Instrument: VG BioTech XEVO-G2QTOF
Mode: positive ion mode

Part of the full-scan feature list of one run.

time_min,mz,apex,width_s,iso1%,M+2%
5.35,422.201,6.0e2,1,-,-
5.35,285.184,1.5e3,3,-,-
5.35,551.231,1.1e3,3,-,-
5.35,547.193,7.1e2,1,-,-
5.35,442.298,5.3e2,1,-,-
5.35,548.332,5.1e2,1,-,-
5.35,472.276,1.6e3,3,-,-
5.35,569.240,1.5e3,2,-,-
5.35,533.221,1.2e3,3,29,-
5.35,585.227,1.1e3,1,-,-
5.35,457.292,1.1e3,1,-,-
5.35,548.315,6.1e2,1,50,-
5.35,284.171,5.3e2,2,-,-
5.35,231.054,6.0e2,1,-,-
5.35,407.260,5.0e2,1,-,-
5.35,454.267,5.6e2,1,-,-
5.35,421.275,1.2e3,2,-,-
5.35,440.287,7.1e2,2,-,-
5.36,436.255,6.6e2,1,-,-
5.36,1089.534,5.6e2,1,-,-
5.36,719.323,1.3e3,2,-,-
5.36,653.242,8.4e2,2,-,-
5.36,325.116,5.2e2,2,-,-
5.36,501.320,1.3e3,3,-,-
5.36,255.212,5.3e2,1,-,-
5.36,648.288,5.2e2,1,42,-
5.36,457.296,8.6e2,1,31,-
5.36,219.174,7.0e2,2,-,-
5.36,442.307,1.1e3,1,-,-
5.36,201.163,9.5e2,4,-,-
5.36,1005.532,7.2e2,1,-,-
5.36,231.050,5.6e2,3,-,-
5.37,648.285,5.8e2,2,-,-
5.37,609.292,8.7e2,2,45,-
5.37,577.277,6.2e2,1,-,-
5.37,551.238,1.2e3,1,-,-
5.37,406.281,1.0e3,2,-,-
5.37,725.375,9.4e2,2,-,-
5.37,269.225,6.6e2,2,-,-
5.37,451.236,6.4e2,2,-,-
5.37,785.422,5.7e2,1,57,-
5.37,739.354,7.2e2,1,-,-
5.37,1105.475,5.1e2,1,-,-
5.37,623.378,1.0e3,1,-,-
5.37,442.301,9.3e2,1,-,-
5.37,725.386,7.0e2,1,-,-
5.37,785.433,6.8e2,1,48,-
5.37,469.261,6.0e2,1,-,-
5.37,127.038,5.9e2,2,-,-
5.38,605.368,1.3e3,1,36,-
5.38,287.236,8.1e2,4,-,-
5.38,408.295,7.9e2,2,-,-
5.38,311.236,1.0e3,2,-,-
5.38,577.297,9.6e2,1,-,-
5.38,221.191,9.4e2,2,-,-
5.38,339.108,7.4e2,2,-,-
5.38,1187.492,7.2e2,1,34,-
5.38,389.284,5.7e2,1,37,-
5.38,147.116,5.4e2,5,-,-
5.38,549.208,1.5e3,1,-,-
5.38,451.245,8.2e2,2,-,-
5.38,605.384,5.5e2,2,-,-
5.38,203.179,1.1e3,3,-,-
5.38,406.276,9.7e2,1,-,-
5.38,221.189,6.8e2,1,-,-
5.38,269.222,5.2e2,1,-,-
5.38,283.171,5.3e2,1,-,-
5.39,785.445,6.5e2,2,-,-
5.39,1123.519,5.7e2,1,-,-
5.39,235.168,5.5e2,2,-,-
5.39,469.246,1.3e3,1,-,-
5.39,925.336,9.7e2,1,-,-
5.39,981.593,5.4e2,2,-,-
5.39,551.240,6.1e2,1,-,-
5.39,567.208,5.8e2,1,-,-
5.39,424.285,8.1e2,1,-,-
5.40,269.226,5.5e2,2,-,-
5.40,1124.489,5.0e2,1,-,-
5.40,529.190,1.4e3,3,-,-
5.40,483.219,1.1e3,1,-,-
5.40,567.228,9.4e2,1,-,-
5.40,203.178,5.2e2,2,-,-
5.40,469.253,9.7e2,1,-,-
5.40,413.218,6.6e2,1,-,-
5.40,586.218,5.7e2,1,-,-
5.40,550.208,5.1e2,1,-,-
5.40,235.171,7.0e2,2,-,-
5.40,1049.456,1.2e3,1,-,-
5.40,1041.533,5.8e2,1,-,-
5.41,590.278,6.7e2,2,-,-
5.41,709.368,6.3e2,1,-,-
5.41,567.218,8.7e2,1,-,-
5.41,1147.427,7.6e2,2,-,-
5.41,1042.539,7.6e2,1,40,-
5.41,1370.588,7.5e2,0,-,-
5.41,738.317,6.2e2,1,-,-
5.41,443.299,5.3e2,1,-,-
5.41,1068.462,9.2e2,2,-,-
5.41,1370.636,9.1e2,0,-,-
5.41,1049.436,7.5e2,2,-,-
5.41,749.385,5.5e2,1,-,-
5.41,1186.435,5.3e2,1,-,-
5.41,682.250,8.4e2,3,-,-
5.41,530.195,5.1e2,2,-,-
5.41,1167.448,1.2e3,1,-,-
5.41,1193.450,8.7e2,1,-,-
5.42,1067.486,1.2e3,2,53,-
5.42,592.288,5.6e2,2,-,-
5.42,1270.634,1.5e3,2,-,-
5.42,1005.518,1.0e3,1,54,-
5.42,1041.527,9.6e2,1,-,-
5.42,255.211,6.8e2,2,-,-
5.42,1462.081,6.2e2,3,-,-
5.42,1201.984,6.0e2,1,-,-
5.42,1493.056,5.5e2,2,-,-
5.42,459.308,5.5e2,2,-,-
5.42,1024.537,5.4e2,1,-,-
5.42,1193.955,5.0e2,1,-,-
5.42,1087.481,1.3e3,2,-,-
5.42,1205.480,1.2e3,1,29,20
5.42,1271.656,7.0e2,3,-,-
5.42,413.214,6.9e2,1,-,-
5.42,576.298,5.4e2,1,-,-
5.42,1251.622,5.4e2,1,74,-
5.42,424.293,1.6e3,6,-,-
5.42,551.232,8.0e2,1,-,-
5.42,1071.494,5.8e2,1,39,-
5.42,769.393,1.5e3,2,-,-
5.42,549.212,1.1e3,1,-,-
5.42,1205.439,1.0e3,2,20,-
5.42,749.373,8.9e2,1,-,-
5.42,311.239,6.6e2,0,-,-
5.42,1251.641,5.2e2,1,77,-
5.42,1101.557,5.0e2,3,-,-
5.43,126.100,9.9e2,3,-,-
5.43,1202.948,7.4e2,1,-,-
5.43,1161.463,6.9e2,1,-,-
5.43,1192.978,5.4e2,0,-,-
5.43,1288.672,1.4e3,1,66,-
5.43,1288.626,9.7e2,1,-,-
5.43,1193.464,7.6e2,1,-,-
5.43,1119.544,6.5e2,2,-,-
5.43,459.319,5.2e2,1,-,-
5.43,407.256,1.6e3,1,-,-
5.43,1270.669,1.1e3,1,-,-
5.43,1206.464,5.8e2,3,-,-
5.43,1167.453,1.1e3,1,-,-
5.43,1105.475,1.0e3,2,43,-
5.43,1462.585,6.8e2,1,47,-
5.43,1462.609,6.6e2,1,39,-
5.43,1042.554,5.9e2,1,-,-
5.43,1151.438,5.9e2,0,-,-
5.43,1201.941,9.7e2,1,-,-
5.44,1201.959,1.6e3,7,-,-
5.44,339.108,8.4e2,5,-,-
5.44,1351.592,7.6e2,1,-,-
5.44,1493.559,9.1e2,1,35,-
5.44,1192.447,8.0e2,4,132,-
5.44,709.367,6.3e2,1,-,-
5.44,1169.465,5.6e2,1,-,-
5.44,1492.561,5.5e2,1,-,-
5.44,1269.650,1.6e3,1,-,-
5.44,432.225,7.7e2,3,-,-
5.44,1023.531,1.1e3,2,-,-
5.44,407.292,9.3e2,1,-,-
5.44,548.259,9.3e2,5,-,-
5.44,1152.973,8.0e2,3,-,-
5.44,989.486,6.4e2,2,-,-
5.44,1452.583,6.0e2,2,134,60
5.44,1287.679,1.1e3,1,-,-
5.44,435.253,1.0e3,3,-,-
5.44,1129.403,8.2e2,1,100,-
5.44,171.092,8.1e2,5,-,-
5.44,1042.542,7.6e2,1,-,-
5.44,453.267,7.0e2,1,-,-
5.44,1088.483,5.6e2,2,-,-
5.44,1168.432,5.4e2,6,-,-
5.45,1071.504,8.9e2,1,-,-
5.45,567.215,7.7e2,6,-,-
5.45,469.250,7.5e2,2,-,-
5.45,287.233,6.9e2,3,-,-
5.45,408.261,6.9e2,2,-,-
5.45,1193.955,5.8e2,3,-,-
5.45,1101.534,5.3e2,2,-,-
5.45,1351.612,5.3e2,2,-,-
5.45,1369.642,8.5e2,2,45,-
5.45,1462.095,7.0e2,2,-,-
5.45,1089.511,6.3e2,3,-,-
5.45,406.284,6.0e2,1,-,-
5.45,205.070,5.5e2,1,-,-
5.45,1083.540,5.1e2,1,-,-
5.45,1119.564,5.1e2,3,-,-
5.45,1287.643,1.0e3,2,-,-
5.45,143.070,8.4e2,2,-,-
5.45,1024.532,7.1e2,4,-,-
5.45,1493.069,6.9e2,2,-,-
5.45,439.284,6.7e2,1,-,-
5.45,1053.495,5.5e2,1,-,-
5.45,551.226,7.9e2,1,-,-
5.45,1168.450,5.5e2,2,83,-
